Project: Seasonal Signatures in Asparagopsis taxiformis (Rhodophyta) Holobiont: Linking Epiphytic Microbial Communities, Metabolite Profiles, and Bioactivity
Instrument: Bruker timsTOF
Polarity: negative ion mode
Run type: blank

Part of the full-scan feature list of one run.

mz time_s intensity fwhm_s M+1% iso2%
206.1556 839 3.5e3 5 - -
311.1695 840 5.7e3 5 - -
171.1395 840 2.3e3 6 - -
305.2165 842 4.4e3 7 - -
325.1853 844 4.3e3 7 - -
138.9108 845 1.8e3 36 - -
339.2000 848 3.1e3 6 - -
473.2835 852 3.0e3 5 - -
443.1424 854 2.0e3 32 - -
199.1707 859 3.2e3 5 - -
365.1649 860 8.0e3 33 - -
533.4072 863 4.2e3 34 48 -
366.1665 863 2.7e3 29 - -
469.2401 863 2.1e3 47 - -
468.2896 863 1.6e3 26 - -
330.2917 864 4.9e3 39 - -
465.2248 864 1.8e3 26 - -
787.5585 865 3.1e3 33 52 -
533.3527 866 3.1e3 37 42 -
409.2659 866 2.8e3 37 - -
467.2319 866 2.6e3 35 - -
225.1864 866 2.5e3 4 - -
156.9553 866 2.0e3 48 - -
116.9625 866 1.7e3 29 - -
329.2891 867 1.8e4 43 - -
389.3101 867 1.0e4 32 29 -
509.3627 867 7.1e3 27 - -
429.2483 867 4.0e3 37 - -
445.2404 867 3.9e3 27 - -
701.5956 867 2.0e3 29 - -
641.5745 867 1.7e3 33 - -
343.2682 867 1.6e3 21 - -
727.5381 868 2.2e3 37 - -
489.2697 868 1.8e3 34 - -
617.4835 868 1.6e3 15 - -
408.2685 869 8.4e3 37 - -
467.2875 869 5.0e3 32 - -
511.3607 869 3.2e3 25 - -
519.3915 869 2.3e3 29 - -
375.2945 869 2.1e3 28 - -
